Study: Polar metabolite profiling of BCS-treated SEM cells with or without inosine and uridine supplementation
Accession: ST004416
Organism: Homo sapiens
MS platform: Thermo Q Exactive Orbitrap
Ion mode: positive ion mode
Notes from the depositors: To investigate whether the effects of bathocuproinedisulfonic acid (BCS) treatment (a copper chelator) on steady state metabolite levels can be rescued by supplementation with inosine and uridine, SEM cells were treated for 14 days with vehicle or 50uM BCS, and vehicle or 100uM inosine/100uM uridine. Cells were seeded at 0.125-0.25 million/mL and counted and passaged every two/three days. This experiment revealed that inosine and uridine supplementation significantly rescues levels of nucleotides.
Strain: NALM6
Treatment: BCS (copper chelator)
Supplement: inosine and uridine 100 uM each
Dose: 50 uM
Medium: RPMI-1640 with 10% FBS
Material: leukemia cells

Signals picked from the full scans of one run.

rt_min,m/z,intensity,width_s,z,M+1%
9.34,524.106,1.8e5,12,-,-
9.34,691.132,1.6e5,8,-,-
9.34,838.117,1.5e5,6,-,-
9.34,77.454,1.4e5,12,-,-
9.34,403.118,1.3e5,23,-,-
9.34,567.077,1.2e5,12,-,-
9.34,123.092,1.1e5,45,-,-
9.35,263.076,5.2e5,42,-,-
9.35,187.071,4.9e5,15,-,-
9.35,157.013,3.6e5,20,-,-
9.35,209.077,3.6e5,69,-,-
9.35,472.129,3.4e5,102,-,-
9.35,407.106,2.9e5,12,-,-
9.35,336.326,2.6e5,193,-,-
9.35,427.031,2.5e5,20,-,-
9.35,160.060,2.5e5,52,-,-
9.35,234.061,2.3e5,33,-,-
9.35,70.065,1.8e5,59,-,-
9.35,812.613,1.4e5,49,-,-
9.35,71.939,1.3e5,94,-,-
9.35,170.096,1.3e5,47,-,-
9.35,106.086,1.2e5,67,-,-
9.37,402.087,8.8e5,7,-,-
9.37,228.071,8.2e5,14,-,-
9.37,384.076,5.8e5,7,-,-
9.37,339.345,5.8e5,173,-,-
9.37,235.092,5.7e5,20,-,-
9.37,428.083,4.8e5,21,-,-
9.37,146.045,4.6e5,32,-,-
9.37,215.016,3.4e5,17,-,-
9.37,446.094,2.9e5,17,-,-
9.37,175.024,2.8e5,14,-,-
9.37,215.066,2.8e5,25,-,-
9.37,386.092,2.6e5,21,-,-
9.37,211.045,2.5e5,12,-,-
9.37,292.113,2.4e5,22,-,-
9.37,249.000,2.1e5,16,-,-
9.37,249.045,1.7e5,12,-,-
9.37,218.066,1.7e5,71,-,-
9.37,790.621,1.6e5,41,-,-
9.37,209.154,1.5e5,118,-,-
9.37,125.076,1.5e5,54,-,-
9.37,560.142,1.4e5,8,-,-
9.37,197.056,1.4e5,12,-,-
9.37,433.095,1.3e5,45,-,-
9.37,285.071,1.3e5,7,-,-
9.37,329.047,1.2e5,7,-,-
9.39,291.082,8.1e5,14,-,-
9.39,122.081,4.7e5,142,-,-
9.39,407.042,3.5e5,10,-,-
9.39,216.050,2.6e5,18,-,-
9.39,491.076,2.4e5,12,-,-
9.39,219.057,1.8e5,96,-,-
9.39,188.092,1.6e5,114,-,-
9.39,444.134,1.6e5,53,-,-
9.39,144.029,1.5e5,42,-,-
9.39,410.129,1.2e5,8,-,-
9.41,164.055,3.2e5,18,-,-
9.41,90.091,3.1e5,74,-,-
9.41,372.039,2.9e5,18,-,-
9.41,113.023,2.1e5,25,-,-
9.41,281.139,2.0e5,57,-,-
9.41,307.077,2.0e5,14,-,-
9.41,198.149,2.0e5,161,-,-
9.41,390.063,1.9e5,16,-,-
9.41,395.995,1.7e5,35,-,-
9.41,270.059,1.7e5,9,-,-
9.41,375.091,1.7e5,58,-,-
9.41,100.039,1.5e5,29,-,-
9.41,182.045,1.4e5,30,-,-
9.41,256.175,1.4e5,36,-,-
9.41,733.555,1.2e5,25,-,-
9.41,120.044,1.1e5,38,-,-
9.41,140.034,1.0e5,77,-,-
9.43,262.103,6.6e5,17,-,-
9.43,204.050,5.7e5,12,-,-
9.43,337.087,4.2e5,18,-,-
9.43,607.101,2.7e5,10,-,-
9.43,663.453,2.0e5,124,-,-
9.43,283.078,1.9e5,55,-,-
9.43,212.055,1.9e5,24,-,-
9.43,297.134,1.4e5,81,-,-
9.43,225.080,1.3e5,16,-,-
9.43,158.045,1.3e5,70,-,-
9.45,363.053,7.3e5,35,-,-
9.45,128.034,6.3e5,46,-,-
9.45,288.071,5.3e5,13,-,-
9.45,762.592,3.4e5,90,1,30
9.45,246.985,3.1e5,12,-,-
9.45,285.094,3.0e5,183,-,-
9.45,381.042,2.8e5,25,-,-
9.45,379.026,1.5e5,9,-,-
9.45,217.082,1.3e5,20,-,-
9.45,188.055,1.1e5,10,-,-
9.47,226.056,9.7e5,12,-,-
9.47,314.107,3.0e5,84,-,-
9.47,250.055,2.4e5,14,-,-
9.47,141.041,2.1e5,17,-,-
9.47,811.602,1.6e5,45,-,-
9.47,300.201,1.4e5,54,-,-
